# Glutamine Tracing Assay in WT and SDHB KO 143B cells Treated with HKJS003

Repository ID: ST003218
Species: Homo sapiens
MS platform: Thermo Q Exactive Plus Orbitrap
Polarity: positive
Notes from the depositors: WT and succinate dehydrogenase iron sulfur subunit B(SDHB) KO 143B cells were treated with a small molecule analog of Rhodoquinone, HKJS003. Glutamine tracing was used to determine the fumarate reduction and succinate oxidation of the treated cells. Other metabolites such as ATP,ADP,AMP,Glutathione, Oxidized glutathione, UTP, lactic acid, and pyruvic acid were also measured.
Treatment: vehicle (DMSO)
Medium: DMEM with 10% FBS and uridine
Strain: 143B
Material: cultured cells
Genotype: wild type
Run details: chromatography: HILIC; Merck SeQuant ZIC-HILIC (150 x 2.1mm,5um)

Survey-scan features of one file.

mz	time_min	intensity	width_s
74.097	0.10	8.4e6	22
136.062	0.15	1.3e6	15
74.097	0.36	7.6e6	10
104.107	0.36	3.9e6	6
74.097	0.63	8.6e6	10
104.107	0.68	1.3e6	6
136.062	0.95	1.4e6	65
88.076	1.02	3.1e6	9
104.107	1.14	1.6e6	9
74.097	1.16	8.0e6	20
157.170	1.31	2.1e6	61
88.076	1.41	3.1e6	16
131.163	1.41	1.5e6	6
104.107	1.45	1.9e6	6
136.062	1.45	1.3e6	25
171.149	1.58	3.9e6	96
88.076	1.65	3.2e6	10
74.097	1.77	8.1e6	39
88.076	1.84	3.4e6	45
113.108	1.84	9.3e5	35
339.290	1.89	5.6e5	9
708.512	1.96	4.7e5	9
391.284	1.99	4.0e6	9
436.342	1.99	2.0e6	10
663.454	1.99	4.3e5	12
808.585	2.01	2.1e6	13
149.024	2.01	1.5e6	12
806.570	2.01	1.1e6	12
832.585	2.01	8.9e5	12
834.600	2.01	7.0e5	13
784.585	2.04	3.0e6	13
782.570	2.04	1.5e6	14
810.600	2.04	1.2e6	14
768.589	2.04	9.6e5	13
780.554	2.04	6.2e5	12
794.605	2.04	6.2e5	14
744.554	2.04	5.3e5	13
792.590	2.04	4.1e5	13
760.585	2.06	1.3e7	17
786.601	2.06	1.1e7	14
732.554	2.06	1.0e7	13
758.570	2.06	9.2e6	13
393.286	2.06	5.1e6	9
376.259	2.06	2.6e6	9
730.539	2.06	1.7e6	13
704.523	2.06	1.6e6	13
744.590	2.06	1.6e6	16
104.107	2.06	1.5e6	9
706.538	2.06	1.5e6	14
746.570	2.06	1.0e6	14
756.554	2.06	8.9e5	12
421.317	2.06	8.6e5	9
772.585	2.06	7.9e5	13
770.605	2.06	6.4e5	14
87.400	2.06	5.1e5	14
81.395	2.06	5.1e5	12
84.285	2.06	4.6e5	12
716.559	2.06	4.3e5	13
678.507	2.06	4.0e5	12
746.606	2.08	3.4e6	19
718.575	2.08	2.9e6	16
772.621	2.08	9.3e5	19
84.509	2.08	6.2e5	14
764.598	2.08	6.2e5	16
354.091	2.08	5.1e5	10
796.620	2.08	4.2e5	14
692.559	2.08	3.8e5	14
814.632	2.11	3.8e5	20
431.095	2.13	1.3e6	10
701.560	2.13	6.0e5	12
184.074	2.13	4.3e5	19
774.636	2.13	4.1e5	25
703.575	2.16	2.3e6	14
74.097	2.18	8.6e6	10
331.205	2.20	8.5e5	9
380.164	2.25	1.9e7	9
335.106	2.25	1.4e7	7
160.043	2.25	1.4e7	7
176.071	2.25	8.2e6	7
522.356	2.25	1.6e6	10
114.038	2.25	1.3e6	7
524.372	2.25	9.2e5	10
352.133	2.25	5.1e5	7
357.088	2.28	1.1e6	9
510.392	2.28	3.9e5	10
496.340	2.30	2.1e6	10
273.091	2.32	3.4e6	14
309.127	2.35	1.3e6	9
482.361	2.35	9.5e5	10
300.290	2.37	1.1e6	13
282.279	2.37	4.7e5	14
226.180	2.37	4.1e5	7
104.107	2.42	3.0e6	6
343.296	2.42	1.0e6	9
86.097	2.42	5.5e5	6
239.149	2.52	6.8e5	7
104.107	2.54	2.4e6	6
195.123	2.57	5.7e5	17
136.062	2.59	1.3e6	15
74.097	2.64	8.1e6	14
104.107	2.69	6.8e5	17
160.076	2.73	7.5e6	13
88.076	2.76	3.4e6	20
113.108	2.81	8.6e5	78
74.097	2.83	8.8e6	16
246.076	2.83	4.5e5	26
136.062	2.90	1.3e6	14
88.076	2.98	3.0e6	10
86.097	2.98	1.3e6	6
167.154	2.98	5.2e5	6
136.062	3.02	1.5e6	26
298.097	3.07	2.7e6	20
74.097	3.12	7.8e6	10
139.123	3.12	5.9e5	126
181.108	3.12	3.9e5	19
174.055	3.17	9.0e5	23
279.091	3.19	5.0e5	19
124.059	3.24	4.9e5	6
79.022	3.29	1.6e6	17
123.056	3.31	9.2e6	12
167.093	3.41	1.0e7	14
74.097	3.46	9.2e6	12
104.107	3.48	8.4e5	10
178.123	3.51	1.3e7	64
263.096	3.51	5.8e5	17
456.126	3.58	4.3e5	46
246.170	3.63	7.5e5	26
74.097	3.68	8.2e6	28
121.040	3.75	4.9e5	17
136.062	3.77	1.4e6	7
113.108	3.80	8.2e5	68
134.060	3.80	6.6e5	7
170.081	3.87	3.5e7	14
152.071	3.87	4.5e6	14
271.075	3.87	2.4e6	19
134.060	3.87	8.1e5	10
74.097	3.97	8.5e6	19
168.066	3.97	8.2e5	16
150.055	3.97	8.0e5	16
74.097	3.99	1.1e7	4
104.107	3.99	3.2e6	6
86.097	3.99	1.1e6	7
73.077	3.99	5.0e5	7
88.076	4.04	3.3e6	19
232.154	4.11	3.3e6	23
335.106	4.21	4.4e5	28
268.104	4.26	6.6e5	17
136.062	4.28	1.4e6	25
222.116	4.35	1.3e6	19
104.107	4.38	1.6e6	6
202.108	4.52	1.2e6	23
113.108	4.52	7.7e5	10
220.118	4.54	3.9e7	23
242.100	4.54	4.7e6	26
184.097	4.54	5.3e5	23
136.062	4.57	2.6e6	19
104.107	4.57	2.3e6	6
170.081	4.57	1.5e6	14
86.097	4.57	7.8e5	6
152.071	4.57	4.4e5	16
114.092	4.57	4.2e5	55
353.117	4.62	6.1e5	29
115.070	4.62	5.4e5	6
136.048	4.64	4.3e5	6
120.081	4.66	1.4e6	4
198.088	4.69	1.8e6	23
136.048	4.74	1.1e6	11
121.084	4.74	7.6e5	6
115.064	4.74	3.9e5	13
114.067	4.76	3.6e7	13
171.149	4.76	4.1e6	123
227.125	4.76	8.3e5	10
136.062	4.78	1.5e6	27
237.087	4.81	4.7e5	16
218.139	4.83	3.2e6	19
113.108	4.83	7.8e5	17
149.060	4.83	7.0e5	7
83.061	4.86	6.0e5	14
120.077	4.86	4.1e5	14
104.107	4.88	2.3e6	6
86.061	4.88	5.5e5	24
166.086	4.90	9.8e7	13
120.081	4.90	7.0e7	11
121.084	4.90	6.1e6	13
103.055	4.90	4.2e6	11
144.081	4.90	2.4e6	11
118.065	4.90	2.2e6	13
190.086	4.90	8.9e5	11
131.049	4.90	7.4e5	10
107.050	4.90	6.3e5	14
167.084	4.90	6.1e5	13
207.113	4.90	5.5e5	14
91.055	4.90	4.8e5	13
234.077	4.93	3.1e6	17
250.051	4.93	7.7e5	20
210.050	4.95	8.6e5	20
104.071	4.95	6.2e5	45
139.098	4.95	5.7e5	6
166.081	4.95	5.1e5	11
158.118	4.95	4.8e5	16
241.155	4.95	4.4e5	20
141.066	5.02	5.1e5	11
104.071	5.05	6.6e5	13
74.097	5.07	9.4e6	9
139.098	5.07	1.2e6	13
113.048	5.07	4.6e5	6
104.107	5.09	1.3e6	6
114.092	5.19	4.2e5	43
112.051	5.24	1.6e6	16
113.048	5.24	1.1e6	14
86.097	5.26	5.0e6	6
104.071	5.29	6.7e5	9
113.108	5.31	8.6e5	27
144.982	5.31	5.6e5	165
262.165	5.31	5.6e5	17
228.098	5.33	6.9e5	16
94.066	5.33	4.6e5	14
87.094	5.36	3.6e6	7
209.092	5.36	2.4e6	13
192.066	5.36	8.0e5	13
100.113	5.36	5.5e5	32
176.066	5.36	4.5e5	29
132.097	5.38	3.9e5	16
86.097	5.41	2.1e7	20
173.129	5.41	6.4e5	16
132.107	5.43	4.9e5	16
221.092	5.43	4.7e5	16
74.097	5.45	9.5e6	22
124.087	5.48	6.6e5	20
101.108	5.53	5.4e5	44
95.061	5.53	4.8e5	72
168.090	5.55	3.0e6	17
89.055	5.55	8.8e5	17
226.108	5.57	9.2e6	19
248.090	5.57	4.6e6	19
190.074	5.57	7.5e5	19
167.093	5.57	3.9e5	16
114.067	5.60	2.0e6	29
136.064	5.60	1.7e6	19
139.123	5.60	5.3e5	33
208.085	5.60	4.6e5	19
264.064	5.62	5.8e5	20
225.105	5.62	4.2e5	19
204.123	5.64	2.3e7	16
291.070	5.69	5.2e5	14
130.087	5.69	5.2e5	16
132.102	5.72	6.6e7	16
86.097	5.72	3.7e7	13
133.099	5.72	1.4e7	14
87.094	5.72	7.9e6	10
104.053	5.72	2.1e6	6
141.066	5.72	8.3e5	14
83.061	5.72	6.2e5	54
137.046	5.72	6.0e5	16
118.082	5.72	3.9e5	10
157.170	5.74	5.0e5	118
118.090	5.76	3.9e5	16
87.094	5.79	7.0e6	7
104.107	5.79	6.0e5	19
118.087	5.81	7.5e7	14
150.058	5.81	3.5e7	13
133.032	5.81	1.2e7	14
104.053	5.81	3.4e6	11
151.055	5.81	6.8e5	14
74.097	5.83	1.1e7	16
88.076	5.83	3.9e6	19
151.062	5.83	1.9e6	13
102.055	5.83	7.4e5	14
188.071	5.86	1.0e7	14
205.097	5.86	8.5e6	14
194.022	5.86	5.3e5	17
72.081	5.86	4.1e5	124
74.097	5.88	1.0e7	4
146.060	5.88	4.6e5	13
196.098	5.91	1.6e6	16
218.080	5.91	8.2e5	14
250.051	5.91	6.2e5	36
249.061	5.91	4.4e5	16
83.061	5.98	5.6e5	50
139.050	6.03	2.9e6	16
112.051	6.03	5.5e5	6
266.075	6.15	4.9e5	14
112.051	6.17	1.1e6	13
282.120	6.17	7.7e5	16
244.093	6.17	4.3e5	16
74.097	6.22	1.3e7	22
123.041	6.27	8.3e5	65
128.954	6.27	7.4e5	25
74.097	6.29	1.4e7	10
88.076	6.32	3.8e6	6
72.081	6.39	4.8e6	6
136.062	6.39	1.1e6	12
104.071	6.44	1.2e6	26
203.139	6.44	8.2e5	14
244.079	6.46	4.5e5	16
88.076	6.48	4.2e6	19
119.084	6.48	3.2e6	7
130.086	6.51	6.7e5	12
118.087	6.53	4.9e7	14
72.081	6.53	1.6e7	9
119.090	6.53	2.5e6	14
73.078	6.53	1.5e6	12
162.050	6.53	7.7e5	14
159.113	6.53	4.4e5	13
72.081	6.56	1.7e7	12
119.083	6.56	3.5e6	7
113.108	6.58	2.2e6	56
111.092	6.58	1.0e6	58
100.113	6.58	7.2e5	72
306.081	6.60	4.7e5	14
117.074	6.63	2.0e6	6
75.076	6.68	2.3e6	6
136.062	6.68	1.1e6	91
119.075	6.68	1.0e6	6
121.082	6.70	1.3e6	9
122.085	6.72	4.6e7	7
121.081	6.72	1.9e6	9
116.066	6.72	6.6e5	13
160.035	6.75	4.3e5	16
70.066	6.77	6.0e6	9
75.076	6.77	5.3e6	6
116.071	6.79	1.4e8	14
121.088	6.79	6.0e7	14
122.085	6.79	5.9e7	9
117.068	6.79	2.0e7	13
74.097	6.79	1.5e7	14
119.081	6.79	1.2e7	11
120.078	6.79	1.1e7	13
74.079	6.79	4.7e6	9
120.084	6.79	2.8e6	11
147.044	6.79	1.1e6	7
157.097	6.79	9.1e5	13
138.053	6.79	4.2e5	11
74.079	6.82	5.2e6	14
71.063	6.82	1.4e6	13
90.092	6.82	1.1e6	72
73.070	6.84	9.6e5	14
189.123	6.84	6.4e5	13
182.081	6.87	2.4e7	16
136.076	6.87	6.1e6	16
165.055	6.87	5.6e6	16
171.149	6.87	4.8e6	214
170.093	6.87	3.6e6	17
234.077	6.87	2.5e6	37
123.044	6.87	2.3e6	16
250.051	6.87	1.3e6	23
226.045	6.87	1.3e6	20
119.049	6.87	1.3e6	14
147.044	6.87	1.1e6	9
91.055	6.87	7.1e5	17
241.155	6.87	4.6e5	14
158.092	6.87	4.1e5	13
95.050	6.87	4.0e5	16
120.084	6.89	1.7e6	7
118.066	6.89	3.9e5	20
74.097	6.94	1.6e7	16
88.076	6.94	4.3e6	16
104.107	6.94	1.6e6	6
83.061	6.96	6.0e5	16
128.071	7.01	1.3e6	9
95.061	7.01	3.9e5	50
122.082	7.03	3.9e5	10
88.076	7.08	4.4e6	10
128.954	7.11	6.7e5	13
164.067	7.11	5.3e5	91
123.041	7.13	1.1e6	29
75.100	7.13	7.9e5	42
111.092	7.15	1.3e6	46
72.081	7.15	8.9e5	63
162.113	7.20	2.4e7	14
173.092	7.23	5.7e5	13
203.053	7.23	3.8e5	16
146.118	7.25	8.6e6	13
104.107	7.25	1.4e6	6
160.134	7.25	7.5e5	14
144.102	7.27	5.8e5	14
175.108	7.30	9.9e5	13
188.035	7.30	6.4e5	10
74.097	7.32	1.6e7	16
166.054	7.32	3.7e6	13
149.027	7.32	4.2e5	13
104.071	7.39	7.0e5	36
247.058	7.44	1.4e6	10
168.077	7.44	5.9e5	10
713.067	7.63	1.7e6	13
338.050	7.63	8.9e5	13
444.057	7.63	6.7e5	13
497.060	7.63	5.6e5	13
501.054	7.63	5.3e5	13
448.051	7.63	4.9e5	13
179.041	7.63	4.0e5	13
177.044	7.63	3.9e5	13
711.070	7.66	1.3e6	13
446.054	7.66	8.2e5	13
499.057	7.66	7.8e5	13
717.061	7.66	7.5e5	13
709.073	7.66	7.0e5	13
340.047	7.66	7.0e5	13
336.053	7.66	4.5e5	13
282.118	7.71	5.8e5	10
